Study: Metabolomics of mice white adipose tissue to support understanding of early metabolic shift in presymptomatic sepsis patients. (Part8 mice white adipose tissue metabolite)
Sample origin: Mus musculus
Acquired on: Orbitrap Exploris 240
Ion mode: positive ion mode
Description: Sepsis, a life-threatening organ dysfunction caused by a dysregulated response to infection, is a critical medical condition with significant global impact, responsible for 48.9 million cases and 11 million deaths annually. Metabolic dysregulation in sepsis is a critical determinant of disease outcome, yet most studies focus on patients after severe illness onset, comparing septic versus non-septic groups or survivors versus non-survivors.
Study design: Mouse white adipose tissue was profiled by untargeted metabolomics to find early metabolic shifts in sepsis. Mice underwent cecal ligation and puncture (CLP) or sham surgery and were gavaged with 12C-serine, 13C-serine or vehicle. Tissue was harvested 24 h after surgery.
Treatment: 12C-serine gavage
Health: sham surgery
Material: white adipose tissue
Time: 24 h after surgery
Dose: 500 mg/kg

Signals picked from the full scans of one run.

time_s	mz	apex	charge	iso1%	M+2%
444	189.112	3.3e5	-	-	-
444	225.043	3.1e5	-	-	-
445	187.133	3.9e5	-	-	-
447	219.138	3.6e5	-	-	-
447	229.143	1.7e5	-	-	-
447	74.060	1.8e5	-	-	-
447	222.113	1.7e5	-	-	-
447	141.091	1.6e5	-	-	-
449	219.047	5.4e5	-	-	-
449	331.209	2.6e5	-	-	-
449	179.064	1.3e5	-	-	-
449	155.143	4.2e5	-	-	-
449	215.164	2.5e5	-	-	-
449	211.133	2.2e5	-	-	-
452	293.196	5.2e5	-	-	-
452	215.128	1.7e5	-	-	-
452	226.141	1.7e5	-	-	-
453	88.022	4.4e5	-	-	-
453	241.142	2.1e5	-	-	-
453	174.128	1.5e5	-	-	-
453	308.900	1.5e5	-	-	-
453	185.153	1.7e5	-	-	-
453	253.142	1.5e5	-	-	-
454	249.112	3.5e5	-	-	-
455	109.065	5.9e5	-	-	-
455	83.085	4.6e5	-	-	-
455	392.234	4.1e5	-	-	-
455	315.134	3.9e5	-	-	-
455	596.364	3.9e5	-	-	-
455	209.117	2.5e5	-	-	-
455	196.170	1.6e5	-	-	-
455	640.391	4.2e5	-	-	-
455	684.417	3.9e5	-	-	-
455	179.143	2.4e5	-	-	-
455	215.164	2.2e5	-	-	-
455	223.169	1.7e5	-	-	-
456	161.132	1.6e5	-	-	-
457	772.470	2.9e5	-	-	-
457	153.091	1.7e5	-	-	-
457	450.825	1.3e5	-	-	-
457	119.959	1.2e5	-	-	-
457	417.265	4.5e5	-	-	-
457	185.117	4.0e5	-	-	-
457	238.178	3.6e5	-	-	-
457	225.110	3.6e5	-	-	-
457	217.143	3.5e5	-	-	-
459	88.022	2.5e5	-	-	-
459	193.121	2.0e5	-	-	-
459	167.091	2.0e5	-	-	-
459	388.254	1.3e5	-	-	-
459	571.356	5.6e5	-	-	-
459	271.190	2.9e5	-	-	-
459	344.228	1.3e5	-	-	-
459	97.065	1.3e5	-	-	-
460	187.133	4.7e5	-	-	-
460	245.115	3.3e5	-	-	-
460	137.096	2.8e5	-	-	-
460	173.117	2.3e5	-	-	-
460	251.200	1.9e5	-	-	-
460	229.143	1.5e5	-	-	-
460	217.107	1.5e5	-	-	-
460	102.128	1.3e5	-	-	-
461	337.116	5.1e5	-	-	-
461	279.204	3.9e5	-	-	-
461	209.115	3.5e5	-	-	-
461	201.148	3.2e5	-	-	-
461	256.191	2.4e5	-	-	-
461	311.183	2.1e5	-	-	-
461	389.251	1.7e5	-	-	-
461	304.248	1.5e5	-	-	-
461	325.143	1.3e5	-	-	-
461	261.110	3.4e5	-	-	-
461	153.127	2.0e5	-	-	-
461	536.406	1.8e5	-	-	-
461	117.091	1.5e5	-	-	-
461	239.102	1.1e5	-	-	-
462	239.128	3.8e5	-	-	-
462	436.254	2.2e5	-	-	-
463	381.297	2.2e5	-	-	-
463	353.266	2.2e5	-	-	-
463	185.154	1.7e5	-	-	-
463	125.096	1.7e5	-	-	-
463	275.222	1.6e5	-	-	-
463	365.303	1.5e5	-	-	-
463	273.110	5.0e5	-	-	-
463	267.195	4.6e5	-	-	-
463	200.164	4.3e5	-	-	-
463	198.185	3.9e5	-	-	-
463	235.169	2.8e5	-	-	-
463	249.185	2.8e5	-	-	-
463	259.190	2.7e5	-	-	-
463	682.290	2.3e5	-	-	-
463	281.173	2.2e5	-	-	-
463	226.951	1.7e5	-	-	-
464	299.062	5.2e5	-	-	-
464	192.138	5.1e5	-	-	-
464	253.180	1.7e5	-	-	-
464	677.334	1.5e5	-	-	-
465	199.180	5.1e5	-	-	-
465	203.086	4.1e5	-	-	-
